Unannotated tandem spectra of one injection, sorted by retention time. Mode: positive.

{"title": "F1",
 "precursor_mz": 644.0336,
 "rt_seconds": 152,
 "peaks": [[641.5184, 32.6], [641.0466, 28.7], [641.0045, 100.0], [603.0376, 20.8], [602.0236, 48.3], [517.9908, 34.8], [440.7511, 21.3], [292.2904, 23.6], [288.6929, 19.7], [232.9955, 22.5]]}

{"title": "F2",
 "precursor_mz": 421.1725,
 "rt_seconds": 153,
 "peaks": [[411.0229, 39.8], [363.1693, 100.0], [359.2354, 36.4], [350.9343, 51.1], [305.1548, 35.2], [265.8298, 37.5], [236.9412, 35.2], [199.0396, 42.0], [139.1118, 30.7], [99.9848, 34.1]]}

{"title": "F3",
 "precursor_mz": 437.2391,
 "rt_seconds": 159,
 "peaks": [[437.2336, 100.0], [408.8706, 9.2], [407.0817, 14.5], [369.9109, 9.2], [368.9989, 11.2], [326.9820, 10.2], [326.1192, 10.2], [317.9729, 13.2], [211.0273, 8.9], [136.0139, 9.2]]}

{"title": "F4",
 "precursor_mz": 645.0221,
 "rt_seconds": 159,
 "peaks": [[641.7719, 49.3], [641.5047, 100.0], [598.9146, 36.2], [561.9680, 46.4], [540.0143, 37.7], [511.8609, 34.8], [507.0407, 43.5], [480.9873, 36.2], [400.9627, 36.2], [375.0267, 49.3]]}

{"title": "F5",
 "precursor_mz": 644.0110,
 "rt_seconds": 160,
 "peaks": [[644.0071, 100.0], [642.4902, 4.9], [641.5252, 11.8], [641.0006, 49.8], [602.0265, 16.8], [582.0076, 8.1], [505.0452, 5.4], [472.6719, 5.6], [393.9865, 5.1], [393.9518, 4.9]]}

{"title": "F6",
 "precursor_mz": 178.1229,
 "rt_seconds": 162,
 "peaks": [[178.1243, 100.0], [159.0016, 6.5], [132.0630, 5.3], [119.0506, 25.4], [114.9732, 8.1], [114.9495, 9.3], [92.0568, 9.3]]}

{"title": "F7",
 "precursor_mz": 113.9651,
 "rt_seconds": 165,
 "peaks": [[113.9629, 100.0], [110.9650, 8.3], [108.9577, 19.2], [100.9442, 4.7], [90.9461, 39.5]]}

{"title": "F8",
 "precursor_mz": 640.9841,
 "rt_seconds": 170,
 "peaks": [[602.0261, 100.0], [601.9669, 33.3], [592.9930, 21.1], [582.0195, 25.9], [565.4667, 21.8], [562.0223, 21.1], [406.4574, 23.1], [371.9533, 23.1], [365.4479, 27.2], [323.0103, 25.9]]}

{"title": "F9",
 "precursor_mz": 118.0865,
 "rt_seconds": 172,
 "peaks": [[118.0858, 100.0], [115.5047, 3.0]]}

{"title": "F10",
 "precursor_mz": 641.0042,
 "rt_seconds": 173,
 "peaks": [[641.0072, 100.0], [631.4409, 18.3], [611.7236, 15.2], [603.0145, 15.2], [602.0228, 82.2], [601.9632, 15.7], [582.0072, 17.8], [318.9984, 14.7], [316.9937, 17.3], [227.9353, 16.7]]}

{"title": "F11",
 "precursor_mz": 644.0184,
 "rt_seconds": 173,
 "peaks": [[644.0114, 100.0], [642.0153, 5.6], [641.5057, 16.5], [641.0004, 31.3], [602.0482, 8.1], [602.0139, 14.8], [567.9612, 4.4], [542.0037, 5.9], [479.7458, 4.1], [311.9537, 4.0]]}

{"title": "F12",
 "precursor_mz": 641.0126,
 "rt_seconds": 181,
 "peaks": [[602.0097, 100.0], [588.3462, 32.1], [582.0197, 81.6], [577.5729, 31.1], [397.7743, 35.0], [364.9020, 32.1], [354.9557, 34.0], [337.2050, 34.0], [254.9266, 28.2], [159.0082, 29.1]]}

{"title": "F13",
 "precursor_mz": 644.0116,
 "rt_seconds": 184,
 "peaks": [[644.0088, 100.0], [641.5029, 12.6], [641.0025, 27.3], [602.0185, 18.8], [538.0216, 4.6], [499.0175, 5.8], [358.0081, 4.7], [288.9369, 4.5], [288.8258, 4.5], [168.8552, 5.0]]}

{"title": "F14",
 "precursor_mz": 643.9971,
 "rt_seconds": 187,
 "peaks": [[641.0015, 89.7], [637.9799, 24.4], [611.0573, 22.2], [602.0235, 100.0], [599.9572, 25.2], [557.3430, 20.7], [388.2779, 20.7], [348.0072, 31.1], [325.8988, 20.0], [173.0291, 22.2]]}

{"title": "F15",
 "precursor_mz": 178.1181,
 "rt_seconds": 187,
 "peaks": [[150.8943, 14.5], [147.0525, 26.7], [138.9786, 21.4], [119.0495, 100.0], [102.9438, 20.6], [91.0586, 54.2]]}

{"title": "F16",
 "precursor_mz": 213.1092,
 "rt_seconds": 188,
 "peaks": [[213.1099, 100.0], [205.9245, 6.1], [203.9734, 9.6], [195.1354, 5.1], [172.9715, 5.9], [167.9504, 4.3], [166.0059, 5.1], [149.9319, 5.9], [84.9594, 9.0], [81.0699, 5.9]]}

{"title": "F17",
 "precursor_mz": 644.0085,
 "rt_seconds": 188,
 "peaks": [[644.0101, 100.0], [641.5129, 9.4], [641.0029, 33.8], [602.0245, 9.2], [538.0146, 11.8], [522.0521, 7.5], [511.2462, 7.5], [469.0054, 6.6], [354.9165, 6.6], [267.9737, 6.6]]}

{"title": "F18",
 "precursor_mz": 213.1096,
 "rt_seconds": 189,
 "peaks": [[213.1118, 100.0], [206.9380, 7.2], [191.1478, 10.4], [176.0280, 10.1], [165.9597, 6.7], [136.0060, 10.7], [125.9867, 15.2], [113.9857, 8.0], [102.0110, 6.4], [84.9578, 6.4]]}

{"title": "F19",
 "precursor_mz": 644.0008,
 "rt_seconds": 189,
 "peaks": [[641.5038, 55.1], [640.9998, 100.0], [602.0114, 89.8], [582.0115, 26.0], [502.8087, 21.3], [470.9929, 30.7], [212.9158, 22.0], [204.9789, 21.3], [185.9550, 30.7], [166.9604, 20.5]]}

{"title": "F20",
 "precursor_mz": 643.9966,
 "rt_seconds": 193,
 "peaks": [[641.5068, 58.3], [641.0056, 100.0], [640.9403, 20.2], [603.0170, 27.0], [602.0190, 90.8], [601.9177, 23.3], [586.7817, 21.5], [435.9927, 17.8], [349.9944, 19.6], [225.9689, 22.1]]}

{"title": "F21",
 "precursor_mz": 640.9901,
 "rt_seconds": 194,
 "peaks": [[637.9871, 62.1], [604.0305, 62.1], [602.0166, 100.0], [593.6501, 48.3], [573.9269, 53.5], [541.9875, 81.0], [289.9403, 48.3], [237.0231, 51.7], [188.9199, 53.5], [168.0045, 70.7]]}

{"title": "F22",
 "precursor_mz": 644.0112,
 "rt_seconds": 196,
 "peaks": [[644.0150, 100.0], [641.5132, 11.3], [641.0093, 38.6], [617.9655, 8.4], [602.0228, 49.6], [580.7542, 7.4], [553.7411, 7.6], [365.0916, 7.6], [217.9866, 7.9], [117.9962, 9.1]]}

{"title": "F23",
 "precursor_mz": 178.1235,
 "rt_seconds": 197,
 "peaks": [[178.1239, 100.0], [154.9402, 10.6], [119.0481, 23.1]]}

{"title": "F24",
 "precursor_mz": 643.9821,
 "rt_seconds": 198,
 "peaks": [[641.5048, 34.0], [641.0050, 100.0], [602.0165, 35.5], [523.0142, 16.2], [393.4475, 14.3], [386.1754, 14.3], [340.1574, 14.3], [305.1287, 18.7], [262.8976, 15.3], [247.9293, 16.7]]}

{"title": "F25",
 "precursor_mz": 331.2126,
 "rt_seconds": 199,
 "peaks": [[329.1953, 100.0], [329.1659, 66.0], [326.9088, 45.3], [322.1179, 56.6], [255.1600, 60.4], [205.0844, 50.9], [187.0191, 47.2], [180.9821, 52.8], [172.9012, 52.8], [149.1243, 52.8]]}

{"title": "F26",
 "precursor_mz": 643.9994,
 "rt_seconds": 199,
 "peaks": [[641.0051, 100.0], [602.0172, 96.7], [598.8266, 37.6], [582.0282, 46.2], [581.7938, 38.7], [541.0199, 33.3], [453.7078, 41.9], [274.9139, 33.3], [228.8668, 31.2], [206.9348, 45.2]]}

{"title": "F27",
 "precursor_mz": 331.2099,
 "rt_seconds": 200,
 "peaks": [[331.2083, 100.0], [329.1820, 15.5], [314.8834, 6.8], [281.0690, 7.1], [242.8878, 6.6], [217.1283, 6.1], [204.9203, 6.8], [167.9579, 8.9], [134.9959, 6.6], [123.0464, 6.6]]}

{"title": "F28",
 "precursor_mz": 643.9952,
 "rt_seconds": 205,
 "peaks": [[641.0033, 92.7], [637.9543, 21.9], [603.0256, 24.1], [602.0260, 100.0], [595.9407, 21.9], [576.9301, 24.1], [539.5034, 24.1], [455.9900, 21.9], [337.0495, 26.3], [274.9336, 20.4]]}

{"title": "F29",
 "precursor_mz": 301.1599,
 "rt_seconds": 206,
 "peaks": [[299.1409, 77.5], [272.9014, 100.0], [263.2505, 85.0], [248.8866, 87.5], [240.1652, 77.5], [230.9668, 85.0], [222.1375, 70.0], [209.1059, 67.5], [194.9733, 67.5], [184.9599, 62.5]]}

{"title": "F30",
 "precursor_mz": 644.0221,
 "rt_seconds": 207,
 "peaks": [[641.4620, 31.1], [641.0045, 100.0], [602.0089, 41.2], [585.9991, 20.3], [445.0474, 18.9], [443.1220, 21.6], [348.8614, 24.3], [348.8001, 18.9], [227.1646, 18.9], [209.9360, 25.7]]}

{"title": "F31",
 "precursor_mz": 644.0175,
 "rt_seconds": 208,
 "peaks": [[644.0097, 100.0], [641.5092, 10.9], [641.0012, 52.0], [602.0322, 52.9], [518.0012, 12.8], [367.8902, 12.5], [354.2799, 9.7], [283.0168, 16.7], [225.0458, 15.2], [120.0809, 9.4]]}

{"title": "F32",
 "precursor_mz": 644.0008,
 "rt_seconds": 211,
 "peaks": [[641.0083, 100.0], [639.9780, 22.7], [602.0143, 61.3], [579.4716, 25.2], [542.0267, 34.4], [500.7281, 22.7], [485.3308, 21.8], [329.9603, 34.4], [274.9319, 23.5], [231.0700, 23.5]]}

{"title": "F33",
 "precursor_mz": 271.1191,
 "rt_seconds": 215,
 "peaks": [[244.9635, 46.5], [229.0368, 69.7], [227.0579, 51.2], [210.0077, 72.1], [206.9247, 41.9], [196.1152, 100.0], [185.9986, 58.1], [167.0699, 53.5], [149.0237, 67.4], [136.9324, 62.8]]}

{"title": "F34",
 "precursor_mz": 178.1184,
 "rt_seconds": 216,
 "peaks": [[154.9410, 17.6], [150.0144, 17.6], [149.0135, 20.6], [144.0423, 22.9], [136.0764, 24.4], [119.0489, 100.0], [118.9069, 17.6], [116.0033, 17.6], [91.0519, 17.6], [76.9300, 24.4]]}

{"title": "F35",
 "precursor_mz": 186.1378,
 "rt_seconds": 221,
 "peaks": [[181.1225, 23.2], [181.0207, 10.5], [173.1030, 10.5], [163.9632, 7.6], [163.1171, 100.0], [163.0788, 10.8], [143.9659, 9.1], [139.0089, 7.9], [127.0922, 11.9], [85.0248, 8.5]]}

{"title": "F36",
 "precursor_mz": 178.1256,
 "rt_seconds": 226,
 "peaks": [[178.1219, 100.0], [167.0232, 4.5], [158.0359, 7.1], [152.0633, 8.4], [141.0944, 7.8], [136.9303, 3.9], [135.9219, 7.6], [119.0476, 20.6], [111.0792, 5.6], [91.0542, 5.2]]}

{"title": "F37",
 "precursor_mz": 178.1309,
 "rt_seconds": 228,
 "peaks": [[166.1619, 18.8], [157.0705, 20.3], [145.0608, 27.1], [143.9678, 22.5], [133.0116, 13.5], [126.9739, 19.5], [120.0548, 19.5], [119.0500, 100.0], [107.9506, 24.0], [91.0579, 39.1]]}

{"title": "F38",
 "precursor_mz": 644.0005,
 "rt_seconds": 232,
 "peaks": [[641.7054, 62.5], [641.0022, 68.8], [602.0274, 100.0], [582.0131, 60.4], [581.0276, 62.5], [574.1500, 68.8], [393.9591, 58.3], [277.0077, 62.5], [199.8755, 68.8], [151.8777, 62.5]]}

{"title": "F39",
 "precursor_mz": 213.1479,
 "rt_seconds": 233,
 "peaks": [[213.1477, 100.0], [195.1341, 6.1], [162.0092, 12.7], [143.9974, 12.2], [133.0814, 4.6], [131.9319, 4.8], [129.9318, 4.3], [113.9648, 9.4], [84.9615, 21.8]]}

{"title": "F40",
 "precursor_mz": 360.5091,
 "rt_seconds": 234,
 "peaks": [[358.2639, 76.8], [339.2301, 83.7], [322.8897, 62.8], [313.1972, 100.0], [247.9334, 97.7], [223.2036, 69.8], [213.9363, 79.1], [191.1450, 62.8], [179.1518, 90.7], [113.9902, 62.8]]}

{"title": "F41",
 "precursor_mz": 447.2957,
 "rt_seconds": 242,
 "peaks": [[447.2923, 100.0], [410.9489, 9.4], [407.0316, 9.4], [373.2435, 13.5], [357.9732, 13.1], [309.0392, 8.8], [282.9001, 8.8], [255.1030, 8.8], [213.9678, 10.8], [209.1190, 8.8]]}

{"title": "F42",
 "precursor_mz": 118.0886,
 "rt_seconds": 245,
 "peaks": [[118.0857, 100.0], [94.9466, 3.8]]}

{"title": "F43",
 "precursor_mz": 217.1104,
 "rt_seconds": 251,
 "peaks": [[217.1077, 100.0], [209.0645, 11.3], [151.9383, 5.8], [140.9931, 5.8], [133.0744, 7.2]]}

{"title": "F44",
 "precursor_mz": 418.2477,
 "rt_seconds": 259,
 "peaks": [[418.2470, 100.0], [400.2398, 29.5], [371.2326, 30.8], [339.2467, 37.2], [329.1865, 34.6], [293.0416, 23.1], [282.9479, 85.9], [233.0455, 28.2], [227.8316, 25.6], [168.9863, 30.8]]}

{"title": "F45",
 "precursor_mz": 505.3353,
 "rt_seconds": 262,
 "peaks": [[473.9956, 100.0], [471.0797, 62.9], [456.0846, 62.9], [453.8179, 71.4], [414.0687, 60.0], [397.3868, 74.3], [360.8435, 65.7], [220.0971, 85.7], [176.8985, 88.5], [147.0407, 88.5]]}

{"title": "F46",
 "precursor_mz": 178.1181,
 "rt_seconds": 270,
 "peaks": [[167.0172, 69.7], [147.0789, 48.2], [143.0966, 75.0], [132.0679, 50.0], [121.0765, 46.4], [119.0492, 100.0], [91.0558, 60.7]]}

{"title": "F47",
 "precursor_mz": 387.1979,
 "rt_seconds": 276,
 "peaks": [[387.1989, 100.0], [385.3039, 11.2], [353.1632, 6.0], [341.1928, 6.0], [302.0629, 6.0], [295.2198, 5.9], [283.1593, 4.6], [266.0217, 4.8], [247.1379, 5.0], [211.1220, 4.8]]}

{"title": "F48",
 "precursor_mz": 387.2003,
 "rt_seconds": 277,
 "peaks": [[387.2013, 100.0], [370.3142, 3.1], [360.2013, 3.2], [342.1957, 2.8], [341.1958, 10.8], [327.1522, 2.8], [323.9710, 2.6], [283.1528, 3.7], [221.7442, 2.6], [219.1227, 3.0]]}

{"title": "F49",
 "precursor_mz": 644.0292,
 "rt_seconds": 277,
 "peaks": [[616.1104, 81.0], [605.0745, 78.6], [534.9258, 59.6], [489.0355, 73.9], [455.9868, 59.6], [360.0448, 81.0], [330.9237, 100.0], [262.9900, 69.1], [199.1608, 85.8], [192.0912, 73.9]]}

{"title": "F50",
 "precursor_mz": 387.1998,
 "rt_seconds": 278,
 "peaks": [[387.2012, 100.0], [384.8900, 3.9], [377.0118, 2.9], [362.0204, 3.3], [341.1984, 7.8], [337.9612, 3.3], [283.1492, 2.7], [238.2420, 2.5], [151.1155, 2.5], [87.0454, 3.8]]}

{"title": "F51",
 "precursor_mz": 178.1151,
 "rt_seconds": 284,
 "peaks": [[170.9825, 41.6], [153.9388, 34.7], [128.9522, 27.8], [119.0478, 100.0]]}

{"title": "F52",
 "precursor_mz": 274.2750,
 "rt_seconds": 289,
 "peaks": [[274.2777, 100.0], [256.2747, 5.2], [256.0343, 7.2], [250.0212, 6.4], [227.9479, 8.4], [215.1050, 7.4], [206.9722, 6.7], [193.1625, 5.2], [158.9661, 6.7], [136.0083, 5.9]]}

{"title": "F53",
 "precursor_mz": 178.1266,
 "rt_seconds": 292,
 "peaks": [[178.1237, 100.0], [169.0187, 6.5], [155.9748, 7.9], [134.0907, 8.6], [130.9850, 9.0], [118.9214, 7.9], [100.9878, 11.4]]}

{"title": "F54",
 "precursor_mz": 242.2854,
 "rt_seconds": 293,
 "peaks": [[242.2857, 100.0], [215.0234, 3.8], [169.1219, 4.3], [115.0536, 3.0], [95.0876, 4.1]]}

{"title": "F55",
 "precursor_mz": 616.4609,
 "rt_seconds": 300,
 "peaks": [[616.4665, 56.4], [540.0055, 60.4], [476.0002, 45.8], [331.9537, 50.7], [309.9499, 32.7], [289.9448, 44.3], [287.9490, 43.1], [265.9442, 35.2], [246.9236, 59.2], [245.9388, 100.0]]}

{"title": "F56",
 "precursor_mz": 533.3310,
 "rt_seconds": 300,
 "peaks": [[533.3318, 100.0], [501.9653, 3.9], [492.0478, 5.8], [488.3228, 5.0], [487.3256, 15.4], [482.5050, 4.5], [465.9699, 5.0], [434.7818, 3.4], [347.3193, 5.3], [277.9262, 5.6]]}

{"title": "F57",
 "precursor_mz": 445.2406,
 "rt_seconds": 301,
 "peaks": [[445.2444, 100.0], [443.2954, 2.4], [425.2877, 2.2], [403.0519, 3.4], [400.2428, 4.2], [399.2399, 13.2], [280.9127, 3.0], [272.0721, 3.2], [206.1393, 2.4], [126.9845, 2.3]]}

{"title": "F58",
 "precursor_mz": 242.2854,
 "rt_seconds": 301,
 "peaks": [[242.2859, 100.0], [224.0758, 5.1], [201.9827, 4.2], [181.0875, 5.1], [151.9451, 3.6], [126.1662, 10.9]]}

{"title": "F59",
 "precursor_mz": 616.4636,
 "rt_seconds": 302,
 "peaks": [[616.4672, 73.4], [558.0197, 52.0], [540.0063, 100.0], [393.9712, 45.7], [290.9312, 61.1], [289.9448, 46.5], [287.9495, 52.5], [245.9394, 43.9], [243.9440, 41.0], [212.9159, 44.1]]}

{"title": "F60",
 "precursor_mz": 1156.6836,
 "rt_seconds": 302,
 "peaks": [[1156.6796, 100.0], [946.5294, 24.4], [945.5170, 19.7], [670.4368, 16.0], [669.4230, 36.7], [601.3601, 24.8], [538.3216, 18.8], [488.2740, 19.5], [425.2398, 36.0], [212.1637, 30.2]]}

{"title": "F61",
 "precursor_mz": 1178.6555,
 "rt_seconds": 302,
 "peaks": [[1088.1074, 90.9], [1083.0974, 100.0], [1079.2656, 84.8], [1042.0846, 81.8], [674.9640, 78.8], [621.3693, 87.9], [575.3115, 100.0], [523.0352, 81.8], [510.2443, 93.9], [249.9043, 93.9]]}

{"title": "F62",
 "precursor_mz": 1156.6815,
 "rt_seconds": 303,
 "peaks": [[1156.6866, 100.0], [945.5289, 21.4], [669.4207, 20.3], [601.3513, 11.6], [556.3339, 19.5], [538.3229, 23.8], [488.2799, 16.4], [443.2456, 15.2], [425.2385, 29.6], [338.2063, 13.0]]}

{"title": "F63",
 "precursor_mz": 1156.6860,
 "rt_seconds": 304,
 "peaks": [[1156.6880, 100.0], [946.4896, 13.9], [945.5322, 38.7], [858.4871, 13.9], [601.3619, 20.1], [556.3346, 15.0], [539.3282, 19.3], [538.3174, 17.5], [488.2722, 13.4], [425.2371, 19.1]]}

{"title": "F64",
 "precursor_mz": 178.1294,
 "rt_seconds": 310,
 "peaks": [[155.9733, 43.7], [142.9688, 27.6], [135.9641, 29.9], [121.0526, 20.7], [119.0518, 100.0], [113.9699, 21.8]]}

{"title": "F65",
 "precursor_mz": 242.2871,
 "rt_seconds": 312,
 "peaks": [[224.0358, 55.1], [223.1668, 38.8], [215.2011, 100.0], [207.1736, 59.2], [93.0683, 51.0], [85.1009, 57.1]]}

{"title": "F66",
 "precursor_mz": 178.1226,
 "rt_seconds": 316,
 "peaks": [[178.1241, 100.0], [160.0483, 8.5], [159.9728, 6.9], [150.0151, 6.3], [121.0634, 5.7], [119.0509, 36.5], [101.0355, 8.5], [92.0608, 13.8], [91.0538, 11.0]]}

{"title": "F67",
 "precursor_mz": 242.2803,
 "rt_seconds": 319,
 "peaks": [[242.2838, 100.0], [239.9759, 4.4], [223.1688, 3.8], [221.9667, 6.5], [168.0258, 8.0], [148.0802, 6.1]]}

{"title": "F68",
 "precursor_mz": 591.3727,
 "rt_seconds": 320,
 "peaks": [[591.3724, 100.0], [545.3635, 21.4], [533.0789, 4.4], [430.2899, 5.3], [420.1501, 4.9], [404.8126, 4.4], [371.0086, 5.1], [295.0455, 4.2], [295.0076, 4.9], [179.1049, 4.6]]}

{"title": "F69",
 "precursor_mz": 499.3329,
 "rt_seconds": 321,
 "peaks": [[481.2894, 11.9], [457.2732, 19.2], [428.8335, 16.6], [293.1455, 14.0], [229.1150, 10.4], [203.1289, 52.8], [125.0085, 16.6], [119.0413, 14.5], [88.0511, 10.4], [87.0440, 100.0]]}

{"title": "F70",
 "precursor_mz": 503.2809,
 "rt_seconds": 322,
 "peaks": [[503.2842, 100.0], [501.3374, 3.1], [501.0977, 2.4], [479.0084, 2.3], [472.8938, 3.2], [457.2760, 12.0], [443.8298, 3.1], [406.0083, 3.1], [343.1741, 3.0], [227.1359, 2.6]]}

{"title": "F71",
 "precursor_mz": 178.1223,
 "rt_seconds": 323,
 "peaks": [[178.1240, 100.0], [148.0853, 7.3], [136.9323, 13.5], [133.9683, 7.8], [133.1013, 5.5], [132.9818, 6.2], [127.9756, 8.6], [119.0492, 20.8], [91.0524, 11.2]]}

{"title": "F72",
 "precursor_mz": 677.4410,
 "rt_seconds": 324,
 "peaks": [[677.4438, 100.0], [643.3105, 7.6], [639.0425, 7.9], [615.0252, 6.8], [608.9927, 8.7], [585.1667, 7.4], [467.2342, 7.4], [434.2412, 6.8], [348.1811, 8.2], [255.2299, 6.6]]}

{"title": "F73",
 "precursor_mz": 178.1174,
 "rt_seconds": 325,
 "peaks": [[154.9391, 8.8], [119.0501, 100.0], [115.9716, 9.3], [91.0557, 25.2]]}

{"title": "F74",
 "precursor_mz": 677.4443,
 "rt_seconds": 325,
 "peaks": [[677.4395, 100.0], [675.5042, 5.1], [674.4694, 4.9], [636.3380, 6.2], [579.4360, 5.3], [567.1490, 5.5], [287.1101, 4.9], [237.2361, 10.0], [156.9885, 6.1], [136.9795, 4.9]]}

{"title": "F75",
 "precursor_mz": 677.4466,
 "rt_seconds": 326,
 "peaks": [[677.4427, 100.0], [666.3346, 7.6], [613.2267, 7.9], [604.0408, 7.6], [556.8971, 8.4], [518.8082, 7.9], [294.1746, 7.6], [196.9431, 7.6], [117.0696, 7.6], [116.0571, 11.7]]}

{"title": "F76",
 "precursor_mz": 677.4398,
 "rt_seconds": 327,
 "peaks": [[677.4434, 100.0], [675.2935, 8.0], [674.5136, 7.7], [631.9946, 8.3], [545.0297, 9.5], [534.5741, 12.8], [383.0456, 7.1], [373.7673, 8.9], [338.0061, 7.7], [150.9680, 7.4]]}

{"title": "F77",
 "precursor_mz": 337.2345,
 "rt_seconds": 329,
 "peaks": [[337.2371, 100.0], [335.2113, 4.4], [335.1821, 7.2], [303.0475, 5.0], [255.0860, 5.4], [228.0305, 5.6], [223.9666, 6.0], [219.2119, 5.6], [208.8842, 5.8], [133.9756, 4.8]]}

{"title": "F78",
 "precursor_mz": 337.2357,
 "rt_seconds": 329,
 "peaks": [[337.2340, 100.0], [335.3102, 12.1], [335.2034, 6.8], [331.2184, 8.3], [320.3004, 8.9], [316.1353, 6.5], [225.0529, 7.1], [197.0914, 7.1], [109.0987, 10.0], [87.0467, 8.3]]}

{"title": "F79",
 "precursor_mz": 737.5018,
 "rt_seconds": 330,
 "peaks": [[737.5074, 100.0], [702.8486, 6.4], [690.9780, 5.9], [668.1099, 5.6], [666.9277, 6.7], [347.0289, 5.9], [217.1536, 8.6], [156.9350, 6.4], [140.0746, 9.4], [113.9611, 5.9]]}

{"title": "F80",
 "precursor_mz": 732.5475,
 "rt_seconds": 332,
 "peaks": [[732.5518, 100.0], [672.1543, 27.3], [638.6011, 29.7], [621.6298, 28.1], [440.7315, 22.7], [333.8469, 28.1], [272.9774, 20.3], [175.1319, 37.5], [175.1138, 26.6], [117.0916, 68.8]]}

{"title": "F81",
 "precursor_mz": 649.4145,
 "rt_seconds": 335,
 "peaks": [[649.4099, 100.0], [628.8943, 6.9], [618.7633, 5.5], [603.4038, 16.3], [503.3275, 6.2], [459.0458, 4.9], [413.1847, 5.9], [290.9970, 4.8], [121.0414, 5.7], [87.0420, 5.5]]}

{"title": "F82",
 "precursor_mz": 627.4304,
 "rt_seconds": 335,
 "peaks": [[625.2426, 16.2], [625.0274, 18.2], [624.0333, 100.0], [622.0347, 10.3], [542.0095, 6.2], [394.9701, 6.2], [245.9376, 6.0], [175.1377, 8.6], [145.0871, 6.2], [87.0432, 16.5]]}

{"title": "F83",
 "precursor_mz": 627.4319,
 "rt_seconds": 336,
 "peaks": [[625.2672, 8.4], [625.0335, 20.4], [624.0339, 100.0], [395.9768, 9.8], [333.9487, 9.4], [310.9574, 7.3], [276.9328, 11.6], [247.9372, 13.3], [117.0898, 20.3], [87.0438, 17.4]]}

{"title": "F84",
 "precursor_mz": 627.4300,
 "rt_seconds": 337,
 "peaks": [[625.0461, 31.0], [624.0328, 100.0], [478.0031, 10.5], [246.9262, 13.8], [245.9357, 9.8], [203.1267, 13.6], [175.1382, 14.5], [117.0909, 16.2], [88.0479, 14.9], [87.0434, 28.1]]}

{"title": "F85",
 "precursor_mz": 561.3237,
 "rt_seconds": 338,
 "peaks": [[561.3270, 100.0], [559.1721, 7.4], [529.5123, 7.7], [471.1515, 8.5], [470.3146, 8.7], [467.3311, 7.4], [241.2078, 8.7], [174.9919, 8.5], [121.0984, 7.1], [86.0972, 9.3]]}

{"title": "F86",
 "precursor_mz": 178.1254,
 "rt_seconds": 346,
 "peaks": [[178.1244, 100.0], [153.9454, 3.6], [134.9895, 5.4], [119.0461, 17.4], [103.0407, 4.5], [91.0567, 5.4]]}

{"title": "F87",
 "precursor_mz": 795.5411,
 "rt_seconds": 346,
 "peaks": [[795.5499, 100.0], [791.5959, 12.4], [729.9343, 13.3], [652.0970, 6.5], [646.0103, 5.0], [442.3205, 4.4], [352.2093, 7.2], [300.1194, 4.8], [245.1595, 4.4], [99.9864, 4.6]]}

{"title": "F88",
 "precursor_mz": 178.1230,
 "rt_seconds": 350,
 "peaks": [[178.1239, 100.0], [172.9516, 5.1], [149.0115, 10.5], [119.0492, 21.9]]}

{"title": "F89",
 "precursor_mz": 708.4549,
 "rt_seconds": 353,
 "peaks": [[708.4562, 100.0], [705.5793, 10.8], [694.5833, 18.7], [693.0443, 11.7], [659.7974, 15.0], [604.4000, 10.0], [597.0095, 12.5], [511.0751, 14.2], [268.2611, 10.4], [179.0177, 10.0]]}

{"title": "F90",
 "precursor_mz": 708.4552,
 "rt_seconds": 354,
 "peaks": [[708.4581, 100.0], [662.4541, 10.8], [661.4525, 32.9], [660.9442, 12.0], [644.0015, 13.8], [613.5413, 16.8], [606.0054, 15.6], [577.3324, 17.4], [466.0983, 15.0], [359.2110, 16.2]]}

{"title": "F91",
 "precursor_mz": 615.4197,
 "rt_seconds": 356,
 "peaks": [[615.4119, 100.0], [573.3575, 44.1], [373.9714, 31.2], [329.9575, 54.8], [222.9590, 31.2], [211.9032, 31.2], [203.1269, 72.0], [168.0740, 32.3], [87.0429, 60.2], [81.1038, 34.4]]}

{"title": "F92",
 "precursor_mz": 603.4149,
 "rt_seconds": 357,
 "peaks": [[603.4092, 100.0], [583.4355, 7.0], [561.9704, 7.6], [561.3674, 10.1], [311.2691, 8.2], [284.2795, 7.3], [255.2288, 7.3], [242.2893, 7.6], [234.9621, 9.8], [167.0856, 9.1]]}

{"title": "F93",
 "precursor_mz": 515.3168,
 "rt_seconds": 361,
 "peaks": [[515.3183, 100.0], [513.3321, 7.9], [501.0554, 9.4], [469.3401, 7.9], [436.8529, 8.2], [411.2746, 11.0], [254.1481, 9.8], [242.9314, 9.4], [142.9464, 11.0], [87.0413, 10.4]]}

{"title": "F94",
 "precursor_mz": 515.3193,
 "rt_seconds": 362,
 "peaks": [[515.3171, 100.0], [473.2366, 10.3], [423.0742, 8.0], [325.8722, 9.8], [295.1829, 8.6], [282.1769, 7.2], [273.8128, 8.9], [146.0444, 12.1], [103.0398, 10.1], [87.0421, 7.8]]}

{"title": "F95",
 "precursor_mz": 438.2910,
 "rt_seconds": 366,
 "peaks": [[438.2870, 100.0], [435.2788, 9.8], [431.7418, 11.1], [416.2699, 6.3], [405.2165, 5.3], [282.2859, 5.5], [186.1290, 6.1], [171.0695, 5.8], [117.0897, 5.8], [85.1016, 7.9]]}

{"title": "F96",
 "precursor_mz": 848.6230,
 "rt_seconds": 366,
 "peaks": [[848.6194, 100.0], [832.5905, 52.7], [831.6454, 24.7], [614.0680, 23.7], [445.0603, 22.6], [266.8232, 25.8], [175.1348, 28.0], [163.1008, 29.0], [117.0905, 32.3], [101.0644, 22.6]]}

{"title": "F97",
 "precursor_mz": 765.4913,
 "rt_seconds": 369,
 "peaks": [[765.4969, 100.0], [761.5782, 6.8], [745.0172, 6.5], [723.0375, 7.4], [688.9818, 7.0], [572.1588, 7.0], [466.3179, 5.9], [440.9083, 6.5], [357.2308, 7.0], [221.1158, 8.5]]}

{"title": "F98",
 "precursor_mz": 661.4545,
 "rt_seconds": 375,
 "peaks": [[661.4518, 100.0], [563.3482, 7.8], [543.3798, 4.9], [499.5952, 5.3], [340.3169, 5.7], [313.2045, 5.5], [287.1664, 8.8], [247.1613, 5.1], [227.1945, 6.4], [133.0897, 11.5]]}

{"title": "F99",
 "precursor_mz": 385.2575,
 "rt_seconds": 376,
 "peaks": [[385.2527, 100.0], [383.3132, 13.1], [368.8274, 7.2], [339.2913, 7.2], [254.0483, 8.7], [225.0458, 12.8], [171.8544, 7.2], [159.9595, 9.3], [139.1033, 7.5], [99.0830, 6.6]]}

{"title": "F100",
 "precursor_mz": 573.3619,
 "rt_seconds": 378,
 "peaks": [[573.3682, 100.0], [528.3527, 8.4], [527.3616, 14.0], [473.3583, 9.3], [451.1948, 7.2], [420.7895, 5.9], [400.7563, 7.2], [267.8688, 8.4], [211.1149, 5.6], [99.0820, 7.8]]}

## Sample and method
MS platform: maXis
Study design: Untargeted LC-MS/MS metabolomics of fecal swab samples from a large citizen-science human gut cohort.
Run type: blank
Title: AmericanGut3K dataset
Accession: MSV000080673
